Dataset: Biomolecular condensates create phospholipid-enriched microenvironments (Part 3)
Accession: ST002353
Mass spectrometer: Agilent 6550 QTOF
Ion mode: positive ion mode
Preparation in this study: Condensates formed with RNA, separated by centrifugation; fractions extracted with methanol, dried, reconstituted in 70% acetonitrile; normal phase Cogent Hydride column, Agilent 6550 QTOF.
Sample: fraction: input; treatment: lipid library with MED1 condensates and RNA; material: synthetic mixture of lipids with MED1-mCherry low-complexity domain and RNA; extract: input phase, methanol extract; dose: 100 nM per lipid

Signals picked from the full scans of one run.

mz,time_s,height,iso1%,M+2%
684.563,121,1.0e4,-,-
298.200,121,9.4e3,-,-
269.211,122,3.3e4,29,-
241.182,122,3.1e4,-,-
371.314,122,2.6e4,-,-
313.236,122,2.5e4,-,-
311.256,122,2.3e4,-,-
341.304,122,2.3e4,-,-
327.254,122,1.7e4,-,-
229.143,122,1.6e4,-,-
267.229,122,1.5e4,-,-
436.254,122,1.5e4,-,-
354.285,122,1.4e4,-,-
225.184,122,1.3e4,-,-
301.143,122,1.3e4,-,-
569.435,122,1.2e4,-,-
252.125,122,1.0e4,-,-
238.179,122,9.7e3,-,-
388.305,122,8.9e3,-,-
212.164,123,3.7e4,-,-
230.175,123,2.9e4,-,-
148.060,123,2.7e4,-,-
355.320,123,1.8e4,-,-
89.070,123,1.6e4,-,-
367.991,123,1.2e4,-,-
301.140,123,1.2e4,-,-
358.297,123,1.1e4,-,-
935.644,123,1.1e4,-,-
219.173,123,9.1e3,-,-
634.452,123,8.9e3,-,-
794.635,124,1.9e4,-,-
309.171,124,1.9e4,-,-
308.287,124,1.2e4,-,-
642.515,124,9.8e3,-,-
556.443,124,9.3e3,-,-
604.472,124,8.8e3,-,-
114.091,125,2.2e4,-,-
330.266,125,1.2e4,-,-
353.340,125,1.2e4,-,-
414.286,125,9.5e3,-,-
399.347,125,8.4e3,-,-
218.103,126,3.7e4,-,-
209.170,126,2.2e4,-,-
832.636,126,1.8e4,-,-
536.416,126,1.5e4,-,-
170.083,126,8.8e3,-,-
289.141,127,1.4e4,-,-
585.430,128,1.4e4,-,-
166.096,128,9.3e3,-,-
122.096,129,2.2e4,-,-
250.130,129,1.5e4,-,-
187.095,129,1.4e4,-,-
600.468,129,1.1e4,-,-
732.548,129,9.5e3,-,-
258.119,129,9.2e3,-,-
344.209,129,7.9e3,-,-
227.199,130,2.3e4,-,-
176.091,130,1.7e4,-,-
263.228,130,1.6e4,-,-
728.588,130,1.6e4,47,-
223.164,130,1.3e4,-,-
329.233,130,7.9e3,-,-
359.315,131,1.2e4,-,-
904.693,133,3.2e4,55,-
461.363,133,8.9e3,-,-
369.253,133,8.7e3,-,-
700.557,133,8.5e3,-,-
224.165,134,1.8e4,-,-
252.124,134,7.8e3,-,-
313.983,135,1.2e4,-,-
255.159,136,1.3e4,-,-
191.100,136,1.1e4,-,-
449.148,136,3.3e4,-,-
192.174,136,1.7e4,-,-
182.067,136,1.5e4,-,-
223.167,136,1.4e4,-,-
249.100,136,1.3e4,-,-
543.145,136,1.2e4,-,-
286.040,136,1.2e4,-,-
507.147,136,1.2e4,-,-
202.107,136,9.6e3,-,-
111.079,136,9.2e3,-,-
385.329,136,8.8e3,-,-
790.588,138,3.5e4,43,-
530.223,138,2.1e4,-,-
125.070,138,2.1e4,-,-
328.211,138,1.6e4,-,-
154.016,138,1.3e4,-,-
330.263,138,1.1e4,-,-
644.494,138,8.9e3,-,-
358.301,138,8.4e3,-,-
446.072,138,2.0e4,-,-
537.137,138,1.7e4,-,-
488.176,138,1.4e4,-,-
196.135,138,1.1e4,-,-
374.377,138,9.0e3,-,-
141.065,140,2.4e4,-,-
208.134,140,2.0e4,-,-
346.346,140,1.4e4,-,-
278.210,140,1.2e4,-,-
322.294,140,1.1e4,-,-
304.299,140,3.0e4,-,-
158.081,140,2.3e4,-,-
318.315,140,2.0e4,-,-
234.185,140,1.9e4,-,-
222.148,140,1.8e4,-,-
312.190,141,3.6e4,-,-
227.165,141,2.3e4,-,-
264.195,141,1.8e4,-,-
876.661,141,1.4e4,-,-
210.115,141,1.4e4,-,-
206.190,141,1.4e4,-,-
290.283,143,3.0e4,-,-
209.153,143,2.5e4,-,-
240.146,143,2.3e4,-,-
249.184,143,1.5e4,-,-
234.221,144,4.0e4,-,-
196.169,144,2.9e4,-,-
223.119,144,2.5e4,-,-
216.159,144,2.2e4,-,-
934.640,144,1.9e4,-,-
195.133,144,1.7e4,-,-
88.038,145,2.9e4,-,-
198.148,145,2.7e4,-,-
312.211,146,3.3e4,-,-
368.255,146,3.1e4,-,-
292.225,146,2.6e4,-,-
335.331,147,3.1e4,-,-
236.127,147,2.0e4,-,-
207.065,148,2.8e4,-,-
117.048,149,3.7e4,-,-
948.719,150,2.9e4,-,-
816.641,151,2.8e4,-,-
254.175,151,2.7e4,-,-
834.616,152,2.2e4,-,-
312.200,157,3.1e4,-,-
663.454,158,2.0e4,-,-
283.227,159,2.2e4,-,-
151.097,163,3.9e4,-,-
223.120,163,2.2e4,-,-
285.207,163,1.9e4,-,-
860.667,164,3.3e4,-,-
269.248,164,2.8e4,-,-
307.300,164,2.7e4,-,-
61.039,164,2.5e4,-,-
241.180,165,2.8e4,-,-
227.165,165,2.4e4,-,-
271.192,165,1.9e4,-,-
177.092,166,2.5e4,-,-
297.279,166,1.8e4,-,-
218.104,167,3.2e4,-,-
164.092,167,2.4e4,-,-
291.266,168,2.9e4,-,-
255.232,168,2.4e4,-,-
134.081,168,2.4e4,-,-
212.151,169,3.7e4,-,-
279.161,169,2.2e4,-,-
992.746,169,2.1e4,-,-
307.203,169,1.9e4,-,-
217.105,170,4.0e4,-,-
500.042,170,2.1e4,-,-
263.235,171,2.7e4,-,-
129.066,172,4.1e4,-,-
223.206,172,4.0e4,-,-
259.130,172,3.6e4,-,-
241.216,172,2.9e4,-,-
227.201,172,2.7e4,-,-
213.150,172,2.3e4,-,-
277.252,172,2.2e4,-,-
203.107,172,1.8e4,-,-
432.240,172,1.7e4,-,-
209.154,173,2.8e4,-,-
236.165,173,1.9e4,-,-
222.120,173,1.9e4,-,-
351.227,174,2.5e4,-,-
60.044,175,2.6e4,-,-
790.590,178,3.7e4,-,-
338.351,178,3.6e4,-,-
238.153,178,3.2e4,-,-
291.273,178,2.8e4,-,-
326.212,178,2.6e4,-,-
255.242,178,2.5e4,-,-
213.194,178,2.4e4,-,-
279.170,178,2.3e4,-,-
236.174,178,2.1e4,-,-
307.309,178,2.1e4,-,-
321.322,179,2.8e4,-,-
241.225,179,2.7e4,-,-
255.204,179,2.7e4,-,-
269.257,179,2.5e4,-,-
227.210,179,2.3e4,-,-
227.175,179,2.3e4,-,-
354.240,179,2.1e4,-,-
165.064,179,2.0e4,-,-
241.190,180,2.5e4,-,-
353.238,181,2.9e4,-,-
269.220,181,2.4e4,-,-
209.165,182,2.7e4,-,-
904.694,185,3.4e4,-,-
351.231,185,2.7e4,-,-
